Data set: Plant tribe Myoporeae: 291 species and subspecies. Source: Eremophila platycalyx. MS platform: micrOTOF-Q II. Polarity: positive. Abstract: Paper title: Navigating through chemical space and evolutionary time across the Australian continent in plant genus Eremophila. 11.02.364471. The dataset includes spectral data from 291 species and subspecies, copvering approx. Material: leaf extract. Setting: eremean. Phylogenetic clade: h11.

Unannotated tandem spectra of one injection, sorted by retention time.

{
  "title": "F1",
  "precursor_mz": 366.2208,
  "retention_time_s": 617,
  "mz": [81.0737, 97.0641, 117.0693, 129.0732, 135.0476, 135.1134, 145.1013, 149.0623, 161.0605, 163.0740, 189.0823, 195.1780, 199.0714, 203.0685, 204.0760, 213.0930, 213.1286, 239.1053, 243.1286, 245.1260, 257.1181, 258.1166, 295.1703, 296.1773, 313.1798, 314.1854, 331.1898, 347.1913],
  "I": [6, 5, 18, 4, 8, 4, 4, 11, 14, 7, 6, 4, 4, 49, 9, 5, 4, 14, 4, 5, 100, 22, 10, 4, 99, 25, 7, 5]
}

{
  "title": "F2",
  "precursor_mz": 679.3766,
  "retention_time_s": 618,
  "mz": [169.1542, 175.8495, 199.0908, 239.1092, 240.1144, 257.1166, 258.1202, 259.1220, 295.1676, 313.1794, 313.3091, 314.1816, 315.1875, 317.1757, 331.1882, 332.1938, 335.1929, 349.2181, 410.0059, 570.3307, 607.3498, 608.3754, 625.3514, 625.4308, 626.3621, 643.3587, 644.3480, 644.4071],
  "I": [1, 2, 1, 3, 1, 98, 17, 1, 4, 100, 1, 19, 2, 1, 7, 1, 2, 1, 1, 2, 2, 2, 3, 1, 1, 5, 1, 2]
}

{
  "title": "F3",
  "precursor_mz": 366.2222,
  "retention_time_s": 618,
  "mz": [109.0996, 117.0712, 131.0897, 135.0446, 145.0984, 161.0597, 163.0700, 173.0618, 187.0730, 189.0918, 195.1206, 203.0689, 204.0759, 213.0844, 221.1026, 229.1171, 239.1069, 243.1038, 257.1191, 257.2015, 258.1224, 295.1728, 296.1718, 313.1814, 314.1869, 315.1810, 331.1914, 346.1682],
  "I": [15, 12, 5, 5, 8, 26, 5, 4, 8, 6, 7, 55, 13, 6, 4, 7, 22, 5, 94, 4, 17, 22, 5, 100, 23, 4, 8, 4]
}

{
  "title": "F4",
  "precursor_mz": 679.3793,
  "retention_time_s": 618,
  "mz": [203.0680, 239.1084, 239.1517, 257.1171, 258.1223, 259.1249, 275.1229, 276.1198, 295.1621, 311.1693, 313.1801, 313.2932, 314.1826, 315.1881, 316.1835, 331.1874, 332.1860, 370.2184, 370.2735, 441.2970, 589.3385, 607.3416, 608.4134, 625.3454, 626.3489, 643.3621, 644.3695, 661.4014],
  "I": [1, 5, 2, 97, 12, 2, 3, 1, 4, 2, 100, 2, 25, 2, 2, 6, 1, 1, 2, 1, 1, 3, 2, 5, 2, 4, 2, 1]
}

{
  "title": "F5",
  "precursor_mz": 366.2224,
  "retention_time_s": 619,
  "mz": [117.0719, 135.0466, 143.0866, 145.0976, 149.0667, 161.0605, 163.0748, 173.0877, 175.0773, 187.0734, 195.1172, 199.0809, 201.0930, 203.0715, 204.0745, 215.1068, 239.1038, 240.1082, 243.1280, 245.1191, 257.1173, 258.1237, 271.1298, 295.1692, 313.1802, 314.1837, 315.2007, 331.1812],
  "I": [6, 4, 5, 5, 3, 11, 4, 4, 4, 4, 9, 3, 4, 46, 7, 4, 20, 4, 3, 4, 70, 19, 4, 12, 100, 24, 3, 5]
}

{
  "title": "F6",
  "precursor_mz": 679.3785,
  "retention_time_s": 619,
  "mz": [203.0715, 239.1004, 257.1182, 258.1211, 259.1298, 275.1348, 285.1798, 295.1697, 295.2107, 296.1711, 311.1602, 313.1800, 313.3416, 314.1820, 315.1877, 331.1964, 331.2514, 349.2288, 355.2200, 607.3403, 608.3212, 608.3775, 625.3660, 626.3684, 626.4462, 643.3590, 644.3638, 661.3691],
  "I": [2, 4, 87, 18, 2, 2, 2, 3, 2, 2, 2, 100, 1, 28, 3, 5, 1, 1, 1, 4, 1, 1, 5, 3, 2, 5, 5, 2]
}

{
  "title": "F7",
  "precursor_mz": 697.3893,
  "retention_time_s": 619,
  "mz": [109.0982, 141.0658, 187.0683, 203.0696, 229.1778, 257.1180, 258.1225, 275.1315, 285.1844, 295.1714, 303.1965, 313.1801, 313.3374, 314.1821, 315.1839, 329.1669, 331.1898, 332.1923, 345.1480, 347.1799, 383.2707, 607.3521, 607.4177, 625.3569, 626.3459, 643.3653, 644.3707, 678.4092],
  "I": [2, 1, 1, 1, 1, 85, 16, 2, 2, 6, 1, 100, 1, 27, 4, 2, 5, 4, 2, 2, 2, 1, 1, 4, 2, 3, 1, 1]
}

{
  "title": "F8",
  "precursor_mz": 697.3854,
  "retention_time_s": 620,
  "mz": [205.1028, 215.1385, 239.1035, 239.1388, 246.1129, 255.1350, 257.1185, 258.1176, 259.1263, 261.1160, 275.1220, 295.1678, 296.1744, 313.1793, 314.1842, 315.2000, 317.1683, 331.1924, 332.1916, 349.2023, 412.3119, 607.3415, 625.3386, 625.4569, 626.3988, 643.3599, 643.4743, 662.3529],
  "I": [2, 2, 2, 2, 2, 2, 90, 13, 2, 2, 2, 5, 2, 100, 20, 2, 2, 6, 2, 2, 2, 3, 5, 2, 3, 2, 2, 2]
}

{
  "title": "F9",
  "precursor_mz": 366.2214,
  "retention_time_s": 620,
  "mz": [69.0674, 71.0527, 81.0707, 95.0833, 109.1005, 117.0668, 153.0919, 155.0541, 161.0586, 162.0620, 173.0592, 187.0776, 189.0535, 195.1170, 201.0924, 203.0735, 229.1241, 239.1046, 243.1017, 245.1245, 257.1174, 258.1232, 295.1697, 296.1796, 313.1806, 314.1822, 315.2149, 331.1922],
  "I": [7, 5, 5, 4, 5, 10, 4, 5, 21, 3, 7, 5, 4, 7, 4, 46, 5, 15, 4, 4, 100, 10, 16, 4, 94, 31, 4, 6]
}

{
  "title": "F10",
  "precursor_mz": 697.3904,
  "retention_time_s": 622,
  "mz": [189.0797, 203.0656, 233.1633, 239.1072, 239.1429, 239.1871, 245.1267, 257.1171, 258.1232, 275.1358, 295.1628, 303.1967, 313.1793, 314.1838, 315.1907, 331.1912, 332.1932, 350.1893, 375.1637, 379.2024, 397.2170, 433.3080, 441.3182, 625.3541, 626.3931, 643.3114, 643.3957, 644.3505],
  "I": [1, 1, 1, 1, 2, 1, 2, 76, 16, 2, 4, 1, 100, 20, 4, 6, 2, 1, 1, 2, 2, 2, 1, 2, 2, 1, 2, 2]
}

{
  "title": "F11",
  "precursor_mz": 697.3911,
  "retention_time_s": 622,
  "mz": [203.0719, 215.1051, 221.0636, 225.1322, 229.1195, 239.1049, 239.1747, 240.1082, 241.1176, 257.1185, 258.1194, 259.1308, 275.1187, 295.1707, 313.1823, 314.1848, 315.1920, 317.1759, 331.1871, 365.2143, 397.2618, 589.3394, 607.3314, 625.3253, 625.3811, 626.3717, 643.3679, 677.3491],
  "I": [1, 1, 2, 1, 2, 2, 1, 2, 2, 80, 21, 2, 1, 2, 100, 24, 2, 1, 8, 1, 1, 1, 2, 3, 3, 2, 3, 2]
}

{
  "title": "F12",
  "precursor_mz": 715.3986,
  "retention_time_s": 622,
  "mz": [223.1034, 239.1827, 240.1923, 257.1195, 257.1858, 258.1191, 285.1878, 286.1905, 303.1923, 313.1855, 314.1806, 331.1906, 332.1952, 333.1935, 348.2095, 349.2019, 350.2104, 366.2263, 367.2327, 643.3823, 661.3744, 662.3693, 662.4257, 679.3834, 680.3790, 680.4724, 697.3965, 698.4088],
  "I": [8, 20, 9, 47, 15, 12, 22, 7, 19, 57, 20, 100, 23, 8, 10, 18, 13, 18, 8, 7, 15, 15, 11, 32, 20, 7, 27, 15]
}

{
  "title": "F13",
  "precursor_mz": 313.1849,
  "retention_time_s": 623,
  "mz": [129.0669, 131.0848, 141.0690, 142.0766, 143.0849, 145.1020, 155.0484, 155.0835, 156.0940, 157.1002, 169.0658, 169.0989, 170.0723, 171.0771, 181.0986, 183.0799, 183.1181, 184.1200, 197.1301, 198.1442, 211.1110, 226.1296, 229.1194, 243.1365, 257.1183, 258.1226, 271.1350, 285.1856],
  "I": [9, 7, 6, 17, 18, 7, 35, 23, 6, 15, 23, 14, 17, 10, 7, 7, 22, 6, 8, 8, 23, 11, 6, 12, 100, 11, 17, 6]
}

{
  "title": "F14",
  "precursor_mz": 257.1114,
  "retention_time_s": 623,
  "mz": [81.0698, 93.0708, 103.0552, 117.0684, 128.0627, 129.0705, 131.0830, 135.0451, 141.0682, 142.0770, 143.0849, 145.0651, 154.0767, 155.0502, 156.0542, 159.0782, 167.0860, 168.0928, 169.0685, 169.0985, 170.0732, 171.0804, 173.0623, 183.1151, 193.1002, 211.1125, 229.1250, 239.1069],
  "I": [6, 4, 4, 4, 8, 18, 4, 17, 18, 51, 16, 6, 8, 100, 13, 7, 8, 7, 5, 16, 15, 6, 6, 9, 5, 5, 4, 7]
}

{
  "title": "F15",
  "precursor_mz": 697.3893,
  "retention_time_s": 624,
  "mz": [203.0695, 229.1138, 239.1083, 241.1375, 257.1172, 258.1221, 259.1220, 275.1289, 295.1699, 313.1797, 314.1834, 315.1848, 331.1945, 331.2673, 397.2312, 607.3387, 608.3374, 625.3468, 626.3631, 643.3621, 644.3456, 661.3817],
  "I": [2, 1, 1, 1, 90, 16, 2, 1, 4, 100, 21, 3, 5, 2, 1, 1, 1, 4, 1, 2, 1, 1]
}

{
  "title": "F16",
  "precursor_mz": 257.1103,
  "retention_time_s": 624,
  "mz": [91.0536, 117.0716, 128.0639, 129.0694, 131.0867, 135.0439, 141.0704, 142.0766, 143.0845, 145.0653, 154.0779, 155.0495, 156.0524, 156.0879, 157.0646, 159.0791, 165.0717, 168.0937, 169.0685, 169.1009, 170.0732, 173.0605, 183.1158, 193.1021, 196.0887, 211.1135, 229.1241, 239.1043],
  "I": [4, 4, 6, 13, 5, 12, 16, 45, 12, 5, 12, 100, 10, 4, 5, 5, 4, 6, 7, 15, 15, 4, 6, 5, 4, 4, 4, 4]
}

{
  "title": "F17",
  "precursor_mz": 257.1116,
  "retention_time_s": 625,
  "mz": [91.0517, 107.0489, 115.0543, 117.0712, 128.0641, 129.0694, 135.0440, 141.0710, 142.0781, 143.0838, 145.0649, 153.0653, 154.0795, 155.0495, 156.0527, 156.0930, 159.0769, 167.0825, 168.0909, 169.0668, 169.1021, 170.0706, 171.0811, 173.0589, 183.1154, 193.1027, 196.0875, 239.1045],
  "I": [4, 4, 4, 8, 6, 14, 10, 20, 39, 15, 4, 5, 9, 100, 12, 5, 6, 6, 7, 11, 17, 12, 4, 6, 5, 4, 4, 6]
}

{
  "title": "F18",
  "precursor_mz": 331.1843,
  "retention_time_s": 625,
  "mz": [81.0696, 109.1051, 117.0708, 129.0687, 131.0843, 145.1026, 154.1185, 155.0513, 161.0611, 173.0585, 175.0714, 180.1115, 181.0977, 185.0959, 187.0777, 203.0960, 215.1056, 217.1200, 239.1654, 253.1528, 257.1189, 258.1431, 269.1922, 271.1317, 285.1935, 295.1633, 313.1786, 314.1794],
  "I": [15, 8, 14, 15, 9, 12, 7, 11, 18, 13, 19, 8, 9, 13, 10, 8, 14, 8, 7, 7, 46, 14, 15, 9, 8, 11, 100, 35]
}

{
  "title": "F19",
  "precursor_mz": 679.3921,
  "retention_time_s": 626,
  "mz": [121.1099, 201.9995, 203.0730, 239.1063, 257.1173, 258.1177, 275.1353, 295.1671, 313.1807, 314.1837, 315.1951, 331.1884, 331.2640, 349.2022, 369.2410, 379.2189, 481.9919, 589.3376, 607.3414, 608.3398, 625.3529, 626.3562, 643.3599, 644.3517, 644.4408, 659.3812, 661.3664, 661.4164],
  "I": [2, 2, 5, 3, 94, 15, 2, 4, 100, 20, 4, 5, 2, 2, 2, 2, 2, 2, 7, 2, 5, 4, 6, 3, 2, 2, 2, 4]
}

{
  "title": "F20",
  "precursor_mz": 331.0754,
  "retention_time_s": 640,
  "mz": [69.0736, 93.0689, 93.0940, 95.0864, 109.1041, 117.0696, 153.1020, 161.0987, 169.0977, 169.1351, 172.1259, 173.1367, 174.1312, 183.1221, 185.1324, 195.1140, 199.1123, 203.1130, 204.0833, 218.1252, 225.1323, 288.0692, 289.0609, 297.1780, 313.1817, 316.0620, 317.0582, 318.0512],
  "I": [6, 8, 5, 5, 5, 6, 5, 5, 5, 5, 8, 18, 5, 7, 6, 5, 5, 5, 5, 15, 5, 10, 5, 5, 12, 100, 12, 7]
}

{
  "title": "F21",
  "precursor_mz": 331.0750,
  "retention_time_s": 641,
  "mz": [69.0674, 105.0669, 109.1015, 131.0869, 143.0892, 145.1073, 157.1088, 158.1030, 171.1143, 172.1581, 173.1307, 175.0711, 184.1355, 189.1133, 199.1755, 215.0975, 217.1305, 218.1501, 219.1331, 238.1334, 269.1799, 285.1870, 288.0597, 313.1763, 316.0603, 317.0603, 317.1394],
  "I": [4, 4, 4, 4, 5, 4, 4, 4, 5, 4, 17, 5, 4, 5, 4, 4, 4, 15, 4, 5, 4, 4, 7, 8, 100, 25, 4]
}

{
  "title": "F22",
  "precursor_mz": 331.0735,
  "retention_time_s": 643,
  "mz": [105.0697, 165.0679, 173.1429, 191.1086, 203.1076, 204.0723, 205.0765, 205.1292, 269.2009, 298.1618, 316.0594, 317.0620],
  "I": [6, 7, 5, 5, 5, 7, 5, 7, 6, 5, 100, 19]
}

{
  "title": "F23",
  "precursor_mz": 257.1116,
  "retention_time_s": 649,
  "mz": [67.0586, 81.0686, 91.0528, 129.0696, 131.0888, 135.0434, 141.0722, 142.0763, 143.0878, 144.0912, 154.0827, 155.0483, 156.0576, 157.0670, 159.0828, 167.0869, 168.0887, 169.0997, 170.0721, 171.0795, 172.0900, 173.0567, 183.1150, 187.1192, 195.1211, 239.1040, 240.1077, 241.1265],
  "I": [7, 6, 9, 18, 6, 28, 13, 52, 14, 9, 8, 100, 11, 13, 12, 11, 8, 23, 7, 9, 11, 9, 7, 6, 6, 9, 7, 6]
}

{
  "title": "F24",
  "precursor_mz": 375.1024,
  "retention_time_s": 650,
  "mz": [260.0947, 314.0789, 315.0830, 315.2115, 316.0882, 329.0653, 330.0873, 331.0786, 331.1477, 342.0814, 343.0686, 345.0589, 346.0587, 359.0748, 359.1074, 360.0833, 361.0724, 362.0937, 373.1534],
  "I": [16, 99, 36, 12, 21, 31, 23, 21, 16, 38, 12, 100, 16, 42, 37, 52, 14, 15, 15]
}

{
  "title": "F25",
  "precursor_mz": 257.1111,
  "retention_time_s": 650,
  "mz": [67.0499, 81.0708, 87.0432, 91.0531, 103.0536, 128.0606, 129.0712, 131.0497, 131.0811, 135.0469, 141.0686, 142.0787, 143.0840, 154.0776, 155.0504, 156.0522, 156.0957, 157.0666, 159.0853, 169.0732, 169.1036, 170.0723, 171.0864, 172.0820, 173.0621, 183.0742, 195.1143, 239.1064],
  "I": [7, 7, 7, 8, 10, 19, 15, 10, 9, 15, 10, 48, 26, 7, 100, 20, 7, 16, 7, 7, 15, 14, 9, 12, 8, 8, 11, 8]
}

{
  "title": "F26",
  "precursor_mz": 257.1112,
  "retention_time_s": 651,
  "mz": [117.0683, 127.0658, 128.0656, 129.0694, 135.0427, 141.0693, 142.0783, 143.0847, 154.0753, 155.0505, 156.0522, 156.0849, 157.0622, 157.0950, 158.0952, 167.0887, 168.0887, 169.0981, 170.0719, 173.0793, 183.0832, 183.1199, 185.0941, 193.1029, 196.0842, 201.0986, 213.0816, 257.1150],
  "I": [9, 5, 7, 12, 11, 12, 45, 17, 8, 100, 11, 5, 10, 6, 5, 5, 9, 15, 11, 5, 6, 5, 6, 8, 6, 5, 5, 36]
}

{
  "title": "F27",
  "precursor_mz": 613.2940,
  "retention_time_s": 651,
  "mz": [85.0641, 243.1313, 253.1171, 253.1529, 271.1320, 272.1378, 289.1431, 290.1501, 291.1566, 307.1479, 307.2102, 390.1846, 464.1929],
  "I": [6, 2, 4, 2, 14, 3, 100, 17, 2, 3, 2, 2, 2]
}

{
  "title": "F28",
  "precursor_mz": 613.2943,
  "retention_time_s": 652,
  "mz": [85.0622, 253.1231, 271.1349, 271.1934, 272.1306, 277.1406, 289.1451, 290.1457, 291.1622, 305.1598, 307.1568, 570.8916],
  "I": [5, 3, 20, 4, 3, 3, 100, 21, 4, 2, 4, 3]
}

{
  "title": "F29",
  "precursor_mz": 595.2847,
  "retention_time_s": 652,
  "mz": [146.1132, 253.1190, 255.1437, 271.1368, 272.1353, 289.1444, 290.1467, 291.1497, 307.1491, 523.2784, 541.2610, 559.2651, 578.2837],
  "I": [3, 15, 4, 29, 4, 100, 34, 4, 4, 3, 5, 5, 3]
}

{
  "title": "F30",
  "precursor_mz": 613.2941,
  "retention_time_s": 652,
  "mz": [85.0671, 191.1010, 231.1126, 271.1302, 272.1367, 289.1447, 290.1508, 326.0237, 531.2165],
  "I": [4, 2, 4, 22, 8, 100, 21, 3, 3]
}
